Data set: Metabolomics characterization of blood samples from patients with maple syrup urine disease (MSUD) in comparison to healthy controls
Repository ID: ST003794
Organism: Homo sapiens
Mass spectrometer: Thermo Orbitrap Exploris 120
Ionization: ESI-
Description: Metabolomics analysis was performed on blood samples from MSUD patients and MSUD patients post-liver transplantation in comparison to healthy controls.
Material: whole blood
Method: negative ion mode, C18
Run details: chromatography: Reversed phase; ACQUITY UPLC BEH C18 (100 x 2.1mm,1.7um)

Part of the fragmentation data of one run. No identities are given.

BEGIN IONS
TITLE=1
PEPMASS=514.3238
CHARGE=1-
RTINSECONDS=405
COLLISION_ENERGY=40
61.9873 100
119.9441 4
303.0666 5
END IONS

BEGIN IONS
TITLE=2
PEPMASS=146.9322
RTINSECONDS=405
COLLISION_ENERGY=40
61.9873 100
END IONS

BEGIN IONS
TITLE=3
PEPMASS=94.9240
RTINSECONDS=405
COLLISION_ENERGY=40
78.9579 2
79.9564 2
87.0367 2
94.9239 100
END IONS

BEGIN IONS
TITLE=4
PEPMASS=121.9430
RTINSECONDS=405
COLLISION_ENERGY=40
61.9873 100
121.9429 5
END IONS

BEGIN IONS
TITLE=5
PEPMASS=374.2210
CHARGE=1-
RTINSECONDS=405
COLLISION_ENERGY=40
61.9876 41
236.0092 35
271.3255 44
275.1649 36
374.2229 100
END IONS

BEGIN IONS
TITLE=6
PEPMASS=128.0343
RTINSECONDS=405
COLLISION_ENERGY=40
52.5900 5
61.9872 100
120.6579 5
128.0338 44
END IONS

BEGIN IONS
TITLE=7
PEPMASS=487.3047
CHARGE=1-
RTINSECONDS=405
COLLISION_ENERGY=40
61.9873 14
92.9274 16
119.9460 12
146.9657 10
160.8421 17
283.1098 23
303.0840 37
487.3025 100
END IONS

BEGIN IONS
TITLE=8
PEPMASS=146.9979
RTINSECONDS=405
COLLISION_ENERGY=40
61.9873 100
END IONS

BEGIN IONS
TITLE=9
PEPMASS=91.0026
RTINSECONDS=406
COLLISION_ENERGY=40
56.1274 100
END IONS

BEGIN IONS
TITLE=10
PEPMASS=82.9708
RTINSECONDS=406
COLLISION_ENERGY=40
82.9527 100
END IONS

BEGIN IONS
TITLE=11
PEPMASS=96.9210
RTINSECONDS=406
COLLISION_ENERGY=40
78.9576 26
90.5124 8
96.9212 100
END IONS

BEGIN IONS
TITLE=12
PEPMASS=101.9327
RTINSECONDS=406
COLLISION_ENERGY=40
53.8377 5
101.9341 100
END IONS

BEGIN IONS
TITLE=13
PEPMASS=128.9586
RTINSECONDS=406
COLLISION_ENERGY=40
61.9873 100
81.8822 4
88.0399 5
98.9385 6
113.9254 36
END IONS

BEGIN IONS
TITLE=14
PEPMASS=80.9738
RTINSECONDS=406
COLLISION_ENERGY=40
80.9158 100
80.9374 1
END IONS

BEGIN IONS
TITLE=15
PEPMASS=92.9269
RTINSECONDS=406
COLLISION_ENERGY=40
92.9269 100
END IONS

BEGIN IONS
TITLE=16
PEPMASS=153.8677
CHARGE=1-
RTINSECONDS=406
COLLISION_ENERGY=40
94.9241 1
96.9206 1
118.8988 1
153.8678 100
END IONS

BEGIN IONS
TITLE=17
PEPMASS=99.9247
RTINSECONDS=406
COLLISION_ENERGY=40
99.9247 100
99.9492 1
99.9545 1
END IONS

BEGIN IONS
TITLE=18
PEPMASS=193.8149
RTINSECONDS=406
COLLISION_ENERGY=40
158.8459 10
160.8413 100
193.8149 5
END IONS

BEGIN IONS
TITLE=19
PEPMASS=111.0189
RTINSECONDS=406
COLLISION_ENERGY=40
63.8954 14
68.9946 82
111.0192 100
END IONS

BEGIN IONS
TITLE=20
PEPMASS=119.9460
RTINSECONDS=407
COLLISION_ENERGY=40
61.9873 100
END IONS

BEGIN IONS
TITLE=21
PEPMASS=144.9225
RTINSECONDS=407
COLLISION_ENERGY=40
61.9873 100
END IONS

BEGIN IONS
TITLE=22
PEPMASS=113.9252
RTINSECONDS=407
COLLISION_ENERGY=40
97.9302 11
99.9247 100
113.9252 35
END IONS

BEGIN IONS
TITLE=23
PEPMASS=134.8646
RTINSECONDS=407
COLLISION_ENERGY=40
61.9873 24
99.9247 100
134.8676 98
END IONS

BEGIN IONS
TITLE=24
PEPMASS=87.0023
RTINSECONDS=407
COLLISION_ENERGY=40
71.0127 2
87.0023 100
END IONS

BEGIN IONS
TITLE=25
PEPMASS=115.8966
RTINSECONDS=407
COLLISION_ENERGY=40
99.9247 100
100.9248 11
END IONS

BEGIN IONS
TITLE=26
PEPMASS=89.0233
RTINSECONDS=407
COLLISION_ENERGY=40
71.0123 3
89.0233 100
END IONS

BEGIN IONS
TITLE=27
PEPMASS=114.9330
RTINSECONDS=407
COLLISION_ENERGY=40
99.9247 100
100.9248 6
114.9332 6
END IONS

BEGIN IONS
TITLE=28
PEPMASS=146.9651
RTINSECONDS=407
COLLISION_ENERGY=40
61.9873 100
END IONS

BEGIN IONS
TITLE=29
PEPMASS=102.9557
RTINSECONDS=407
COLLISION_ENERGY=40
64.2695 91
90.2007 80
100.1643 100
100.5238 81
END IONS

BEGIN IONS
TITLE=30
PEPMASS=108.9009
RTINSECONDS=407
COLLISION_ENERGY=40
59.7341 26
70.6971 22
108.9004 100
END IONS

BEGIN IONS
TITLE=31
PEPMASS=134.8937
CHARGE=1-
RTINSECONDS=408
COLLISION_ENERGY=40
61.9873 1
99.9246 4
134.8937 100
END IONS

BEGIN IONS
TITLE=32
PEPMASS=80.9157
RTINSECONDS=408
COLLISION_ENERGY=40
80.9157 100
END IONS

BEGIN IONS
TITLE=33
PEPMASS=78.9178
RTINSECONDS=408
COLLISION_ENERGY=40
78.9177 100
END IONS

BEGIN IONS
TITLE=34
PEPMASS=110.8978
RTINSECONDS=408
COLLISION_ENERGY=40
54.1760 20
68.9945 100
93.3665 23
110.8980 95
END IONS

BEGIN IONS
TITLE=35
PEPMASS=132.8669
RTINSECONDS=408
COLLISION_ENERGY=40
99.9247 18
100.9326 17
115.9195 100
116.9197 14
132.8668 39
END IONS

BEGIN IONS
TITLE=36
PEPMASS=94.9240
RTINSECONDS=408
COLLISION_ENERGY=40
78.9576 4
79.9567 2
94.9240 100
END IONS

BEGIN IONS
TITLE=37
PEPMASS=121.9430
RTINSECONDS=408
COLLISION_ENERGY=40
61.9872 100
121.9428 5
END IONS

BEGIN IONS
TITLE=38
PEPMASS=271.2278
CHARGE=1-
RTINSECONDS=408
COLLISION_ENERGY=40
92.9268 8
94.9241 20
96.9203 3
152.8839 4
154.8799 3
223.2083 4
225.2216 61
226.2252 9
271.2278 100
END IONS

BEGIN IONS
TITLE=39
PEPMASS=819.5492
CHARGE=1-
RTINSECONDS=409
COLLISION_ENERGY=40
61.9872 100
279.2323 14
280.2338 5
281.2474 9
768.5668 4
769.5479 5
END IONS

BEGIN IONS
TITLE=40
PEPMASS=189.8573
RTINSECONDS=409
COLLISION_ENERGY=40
61.9874 23
115.9196 10
132.9226 7
143.8644 100
145.8616 15
161.8753 16
189.8579 13
END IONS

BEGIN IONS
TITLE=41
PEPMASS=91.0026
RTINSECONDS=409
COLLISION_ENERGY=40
73.1631 100
END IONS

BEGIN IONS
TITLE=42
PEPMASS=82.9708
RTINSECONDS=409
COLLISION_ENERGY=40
50.8342 100
69.4538 88
80.1233 99
END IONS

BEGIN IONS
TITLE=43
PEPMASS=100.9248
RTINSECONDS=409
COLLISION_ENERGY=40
83.9299 100
END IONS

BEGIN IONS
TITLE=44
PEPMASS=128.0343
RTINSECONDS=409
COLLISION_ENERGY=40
57.1415 6
58.1215 6
61.9872 100
95.3976 6
97.5885 5
128.0342 40
END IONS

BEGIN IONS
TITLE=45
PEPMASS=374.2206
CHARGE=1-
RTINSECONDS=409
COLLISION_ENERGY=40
61.9871 100
80.0723 40
94.9241 47
303.3040 48
374.2167 87
END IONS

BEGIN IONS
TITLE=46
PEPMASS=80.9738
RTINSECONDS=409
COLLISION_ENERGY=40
80.8942 1
80.9157 100
80.9381 1
END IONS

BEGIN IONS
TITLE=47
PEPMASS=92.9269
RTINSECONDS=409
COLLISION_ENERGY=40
92.9270 100
END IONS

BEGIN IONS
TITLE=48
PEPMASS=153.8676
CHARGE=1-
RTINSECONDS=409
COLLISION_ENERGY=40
94.9239 2
96.9210 1
118.8999 1
153.8678 100
END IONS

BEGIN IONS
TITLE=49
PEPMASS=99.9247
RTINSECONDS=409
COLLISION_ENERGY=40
83.9304 1
99.9247 100
END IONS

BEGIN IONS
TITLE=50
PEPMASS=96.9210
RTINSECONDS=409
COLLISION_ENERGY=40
78.9582 19
92.0845 8
96.9212 100
END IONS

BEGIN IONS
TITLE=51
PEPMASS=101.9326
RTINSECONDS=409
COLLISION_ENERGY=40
64.7491 6
70.3543 5
74.9608 6
75.8358 5
78.6573 5
101.9345 100
END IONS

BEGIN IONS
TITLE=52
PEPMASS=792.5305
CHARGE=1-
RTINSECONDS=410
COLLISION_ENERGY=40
61.9872 100
78.9575 12
168.0419 5
253.2176 51
254.2196 9
255.2322 22
279.2327 48
280.2363 5
281.2486 44
282.2516 7
303.0668 4
742.5411 53
743.5292 17
END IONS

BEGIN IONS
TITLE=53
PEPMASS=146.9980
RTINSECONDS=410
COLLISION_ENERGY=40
61.9873 100
END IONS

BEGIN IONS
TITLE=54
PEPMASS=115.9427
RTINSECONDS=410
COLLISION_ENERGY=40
99.9247 100
100.9248 11
END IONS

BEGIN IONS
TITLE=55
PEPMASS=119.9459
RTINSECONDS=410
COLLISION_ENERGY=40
61.9873 100
END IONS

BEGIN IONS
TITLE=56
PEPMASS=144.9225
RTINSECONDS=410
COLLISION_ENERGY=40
61.9873 100
END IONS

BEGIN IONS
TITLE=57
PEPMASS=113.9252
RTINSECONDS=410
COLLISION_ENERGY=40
97.9302 11
99.9247 100
113.9251 37
END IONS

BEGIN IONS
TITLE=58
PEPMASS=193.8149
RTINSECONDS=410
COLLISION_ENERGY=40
158.8458 10
160.8413 100
193.8149 4
END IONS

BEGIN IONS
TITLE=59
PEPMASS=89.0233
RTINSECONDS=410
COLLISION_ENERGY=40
71.0130 3
89.0233 100
END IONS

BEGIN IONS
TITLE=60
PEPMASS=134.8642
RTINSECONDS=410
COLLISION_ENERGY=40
61.9874 20
99.9246 68
134.8651 100
END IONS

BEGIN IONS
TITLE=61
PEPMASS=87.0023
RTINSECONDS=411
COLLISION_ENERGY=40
79.8327 1
87.0023 100
END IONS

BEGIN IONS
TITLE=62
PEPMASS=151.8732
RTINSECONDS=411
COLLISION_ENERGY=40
92.9269 41
94.9240 83
118.8986 8
119.8972 4
120.8955 8
139.1095 4
151.8731 100
END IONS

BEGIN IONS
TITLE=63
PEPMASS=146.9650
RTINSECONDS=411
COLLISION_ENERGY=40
61.9873 100
END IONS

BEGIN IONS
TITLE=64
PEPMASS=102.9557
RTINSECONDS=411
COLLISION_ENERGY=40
74.9607 100
END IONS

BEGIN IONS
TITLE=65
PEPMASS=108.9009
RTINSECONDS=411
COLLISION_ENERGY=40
108.9012 100
END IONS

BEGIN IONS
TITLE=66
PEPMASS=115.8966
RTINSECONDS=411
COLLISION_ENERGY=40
99.9247 100
100.9248 10
115.8996 4
END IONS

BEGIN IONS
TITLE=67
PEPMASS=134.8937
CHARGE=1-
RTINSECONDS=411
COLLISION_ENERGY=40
61.9872 1
99.9247 4
134.8937 100
END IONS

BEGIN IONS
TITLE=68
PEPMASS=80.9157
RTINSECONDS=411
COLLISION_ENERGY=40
80.9158 100
80.9387 1
END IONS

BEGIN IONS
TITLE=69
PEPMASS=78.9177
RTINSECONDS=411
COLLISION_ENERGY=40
78.9178 100
78.9399 1
END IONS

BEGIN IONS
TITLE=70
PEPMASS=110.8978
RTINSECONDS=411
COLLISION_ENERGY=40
68.9948 76
69.3282 26
110.8982 100
END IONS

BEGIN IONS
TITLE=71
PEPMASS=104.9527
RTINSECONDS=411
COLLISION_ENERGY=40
54.8912 70
62.0392 79
64.9342 82
80.0470 100
81.9627 83
83.9812 82
92.0498 73
END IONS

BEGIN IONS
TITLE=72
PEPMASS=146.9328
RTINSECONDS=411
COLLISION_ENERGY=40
61.9873 100
END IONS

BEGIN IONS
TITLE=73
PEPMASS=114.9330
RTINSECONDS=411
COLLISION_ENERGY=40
99.9248 100
100.9249 7
114.9331 6
END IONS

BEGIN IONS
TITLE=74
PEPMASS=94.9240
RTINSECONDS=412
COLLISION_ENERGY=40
78.9576 2
94.9239 100
END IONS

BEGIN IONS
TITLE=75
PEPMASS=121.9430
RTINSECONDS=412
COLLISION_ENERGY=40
61.9872 100
END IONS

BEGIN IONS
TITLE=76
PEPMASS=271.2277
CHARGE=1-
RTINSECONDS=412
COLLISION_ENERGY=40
92.9268 8
94.9239 19
96.9209 6
152.8821 4
154.8805 3
223.2062 3
225.2219 53
226.2254 9
271.2276 100
END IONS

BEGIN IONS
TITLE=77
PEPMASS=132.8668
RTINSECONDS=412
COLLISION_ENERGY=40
99.9245 18
100.9326 17
115.9196 100
116.9197 15
132.8667 35
END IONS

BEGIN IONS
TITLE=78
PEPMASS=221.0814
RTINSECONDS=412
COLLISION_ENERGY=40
61.9873 8
69.0335 6
71.0490 13
92.9271 5
94.9239 12
119.9460 6
121.0296 5
160.8419 6
162.8383 100
176.8364 16
221.0819 10
END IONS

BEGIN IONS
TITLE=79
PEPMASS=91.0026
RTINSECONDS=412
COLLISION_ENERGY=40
73.6395 100
END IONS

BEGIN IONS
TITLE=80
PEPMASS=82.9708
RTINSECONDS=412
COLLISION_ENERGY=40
80.1383 100
END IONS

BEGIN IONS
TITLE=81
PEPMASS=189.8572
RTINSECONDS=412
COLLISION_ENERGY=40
61.9870 24
132.9225 5
143.8643 100
145.8626 12
148.0427 5
161.8747 10
189.8574 12
END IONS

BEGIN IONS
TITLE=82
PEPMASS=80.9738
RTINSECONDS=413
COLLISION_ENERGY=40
80.9157 100
80.9370 1
END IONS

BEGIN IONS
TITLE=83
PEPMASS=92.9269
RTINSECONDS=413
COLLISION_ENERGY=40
92.8998 1
92.9269 100
92.9477 2
END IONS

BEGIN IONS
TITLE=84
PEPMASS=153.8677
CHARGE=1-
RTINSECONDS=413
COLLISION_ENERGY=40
94.9238 2
96.9209 1
118.8992 1
153.8677 100
END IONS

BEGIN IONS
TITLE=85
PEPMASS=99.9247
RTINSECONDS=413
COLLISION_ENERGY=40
83.9301 1
99.9247 100
END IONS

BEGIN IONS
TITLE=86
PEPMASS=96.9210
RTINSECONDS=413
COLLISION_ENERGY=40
52.0109 7
78.9583 18
96.9210 100
END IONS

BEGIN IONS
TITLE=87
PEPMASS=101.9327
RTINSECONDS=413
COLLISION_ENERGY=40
50.8088 4
74.9607 7
101.9339 100
END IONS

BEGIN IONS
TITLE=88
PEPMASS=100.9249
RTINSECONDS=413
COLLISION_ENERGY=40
99.9247 33
100.9333 100
100.9561 1
END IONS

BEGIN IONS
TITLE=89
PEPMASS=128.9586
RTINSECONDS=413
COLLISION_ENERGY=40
61.9873 100
98.9380 8
113.9252 38
END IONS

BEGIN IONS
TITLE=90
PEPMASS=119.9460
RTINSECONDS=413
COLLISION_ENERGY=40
61.9872 100
END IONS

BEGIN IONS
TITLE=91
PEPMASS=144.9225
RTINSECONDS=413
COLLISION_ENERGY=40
61.9873 100
END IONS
